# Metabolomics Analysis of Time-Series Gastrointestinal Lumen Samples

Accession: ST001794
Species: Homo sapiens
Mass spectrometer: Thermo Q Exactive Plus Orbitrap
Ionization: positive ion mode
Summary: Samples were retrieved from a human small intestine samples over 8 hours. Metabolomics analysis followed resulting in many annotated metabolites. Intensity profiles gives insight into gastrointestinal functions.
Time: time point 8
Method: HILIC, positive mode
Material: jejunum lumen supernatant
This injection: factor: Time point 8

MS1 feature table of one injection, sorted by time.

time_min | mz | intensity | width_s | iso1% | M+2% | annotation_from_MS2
4.20 | 108.0810 | 1.5e7 | 7 | 7 | - | C7H10N+
4.23 | 88.0759 | 3.0e6 | 6 | 6 | - |
4.28 | 83.0606 | 4.8e6 | 3 | - | - |
4.30 | 83.0605 | 5.5e6 | 3 | - | - |
4.31 | 118.0654 | 2.8e6 | 2 | - | - |
4.37 | 88.0759 | 3.2e6 | 12 | 5 | - |
4.39 | 83.0606 | 5.5e6 | 5 | - | - |
4.40 | 122.0967 | 9.4e6 | 14 | - | - | C8H12N+
4.47 | 118.0654 | 2.8e6 | 5 | - | - |
4.48 | 204.1025 | 8.4e6 | 5 | 12 | 1 |
4.48 | 237.0699 | 3.0e6 | 7 | 12 | 4 | C11H13N2O2S+
4.50 | 83.0606 | 5.8e6 | 2 | 6 | - |
4.53 | 122.0967 | 9.7e6 | 6 | - | - | C8H12N+
4.54 | 176.0711 | 6.7e6 | 7 | 12 | - | C10H10NO2+
4.56 | 83.0606 | 5.9e6 | 3 | - | - |
4.56 | 433.3154 | 3.2e6 | 6 | - | - |
4.57 | 88.0759 | 3.2e6 | 8 | - | - |
4.59 | 432.3120 | 1.2e7 | 7 | - | - | C26H42NO4+
4.59 | 495.3805 | 4.9e6 | 6 | 31 | - | C28H51N2O5+
4.60 | 83.0606 | 6.0e6 | 4 | - | - |
4.60 | 118.0654 | 2.8e6 | 12 | - | - |
4.63 | 358.2597 | 3.4e6 | 6 | 22 | 4 |
4.71 | 207.0592 | 3.8e7 | 6 | 11 | 4 | C10H11N2OS+
4.71 | 69.0449 | 6.9e6 | 3 | 4 | - |
4.71 | 225.0697 | 2.9e6 | 6 | 11 | - | C10H13N2O2S+
4.71 | 122.0967 | 1.1e7 | 12 | - | - | C8H12N+
4.71 | 83.0605 | 6.6e6 | 9 | - | - |
4.72 | 94.0653 | 1.3e7 | 1 | - | - | C6H8N+
4.75 | 291.2365 | 6.7e6 | 4 | 16 | 2 |
4.77 | 94.0653 | 5.6e8 | 1 | 7 | - | C6H8N+
4.77 | 122.0967 | 1.0e7 | 2 | - | - | C8H12N+
4.78 | 118.0654 | 2.9e6 | 9 | - | - |
4.79 | 94.0653 | 8.5e8 | 3 | 0 | - | C6H8N+
4.80 | 95.0685 | 5.8e7 | 3 | 3 | - |
4.80 | 122.0967 | 1.0e7 | 5 | - | - | C8H12N+
4.80 | 100.0759 | 8.4e6 | 1 | - | - |
4.82 | 94.0654 | 6.4e8 | 2 | 0 | - | C6H8N+
4.82 | 95.0686 | 4.4e7 | 3 | 4 | - |
4.82 | 74.0966 | 8.3e6 | 2 | - | - |
4.84 | 74.0966 | 8.7e6 | 2 | 4 | - |
4.84 | 83.0605 | 5.6e6 | 4 | - | - |
4.85 | 100.0759 | 8.5e6 | 4 | - | - |
4.88 | 118.0653 | 3.0e6 | 3 | - | - |
4.90 | 432.3118 | 2.8e8 | 5 | 28 | 5 | C26H42NO4+
4.90 | 414.3012 | 1.8e8 | 5 | 27 | 4 | C26H40NO3+
4.90 | 467.3490 | 5.6e7 | 5 | 28 | 5 | C26H47N2O5+
4.90 | 899.6380 | 7.7e6 | 6 | - | - | C52H87N2O10+
4.90 | 108.0757 | 3.1e6 | 5 | - | - |
4.90 | 91.0544 | 2.8e6 | 4 | - | - |
4.95 | 122.0967 | 6.5e6 | 4 | - | - | C8H12N+
4.95 | 118.0653 | 2.9e6 | 2 | - | - |
4.99 | 100.0760 | 7.4e6 | 3 | - | - |
5.00 | 450.3224 | 4.0e8 | 4 | 30 | 5 | C26H44NO5+
5.00 | 508.3757 | 1.4e7 | 4 | 34 | 6 |
5.00 | 286.2020 | 5.6e6 | 4 | 15 | - | C15H28NO4+
5.00 | 112.5782 | 4.5e6 | 3 | - | - |
5.00 | 118.0654 | 3.2e6 | 2 | - | - |
5.00 | 112.5808 | 2.7e6 | 3 | - | - |
5.03 | 124.0760 | 4.7e6 | 7 | - | - |
5.04 | 495.3803 | 8.1e6 | 15 | 32 | 5 | C28H51N2O5+
5.08 | 100.0759 | 8.6e6 | 22 | - | - |
5.08 | 122.0967 | 6.9e6 | 4 | - | - | C8H12N+
5.08 | 118.0654 | 3.1e6 | 9 | - | - |
5.09 | 563.3817 | 7.3e6 | 3 | 34 | 8 |
5.09 | 102.1280 | 2.8e6 | 5 | - | - | C6H16N+
5.10 | 83.0605 | 7.0e6 | 19 | - | - |
5.10 | 114.0664 | 4.0e8 | 4 | 0 | - |
5.10 | 227.1257 | 4.6e7 | 3 | 8 | - |
5.10 | 115.0697 | 1.9e7 | 2 | 2 | 2 |
5.10 | 122.0967 | 6.9e6 | 6 | - | - | C8H12N+
5.10 | 115.0635 | 4.6e6 | 4 | 5 | 22 |
5.11 | 230.1446 | 3.1e7 | 3 | 8 | - |
5.12 | 117.0852 | 1.5e8 | 4 | 4 | - |
5.12 | 115.0700 | 1.4e7 | 2 | 3 | - |
5.12 | 158.0274 | 8.2e6 | 368 | - | - |
5.12 | 233.1634 | 7.0e6 | 3 | 7 | - |
5.13 | 94.0654 | 4.8e6 | 5 | - | - | C6H8N+
5.18 | 88.0759 | 3.2e6 | 13 | - | - |
5.19 | 124.0760 | 1.7e7 | 3 | - | - |
5.20 | 194.1182 | 6.7e6 | 4 | 12 | - |
5.22 | 122.0967 | 6.0e6 | 3 | - | - | C8H12N+
5.22 | 141.0007 | 2.9e6 | 124 | - | - |
5.23 | 498.2897 | 9.4e6 | 3 | 30 | 4 |
5.23 | 495.3805 | 3.5e6 | 12 | 32 | 5 | C28H51N2O5+
5.24 | 118.0654 | 3.0e6 | 11 | - | - |
5.32 | 122.0967 | 5.5e6 | 6 | - | - | C8H12N+
5.34 | 113.1637 | 7.8e7 | 4 | 4 | - |
5.34 | 482.2946 | 5.0e6 | 3 | 31 | - |
5.34 | 464.2840 | 3.5e6 | 3 | 31 | - |
5.35 | 416.3169 | 2.6e7 | 3 | 26 | 4 | C26H42NO3+
5.36 | 104.1072 | 6.9e8 | 4 | 5 | - | C5H14NO [M]+
5.36 | 108.1323 | 4.9e6 | 2 | 5 | - |
5.38 | 118.0654 | 3.0e6 | 5 | - | - |
5.39 | 104.0878 | 3.9e6 | 4 | - | - |
5.40 | 108.1323 | 3.7e6 | 2 | - | - |
5.40 | 83.0606 | 4.9e6 | 9 | - | - |
5.40 | 122.0967 | 4.9e6 | 6 | - | - | C8H12N+
5.40 | 243.1347 | 4.3e6 | 4 | 12 | - | C11H19N2O4+
5.42 | 137.0462 | 4.9e6 | 3 | 5 | - | C5H5N4O+
5.45 | 100.0759 | 8.3e6 | 12 | - | - |
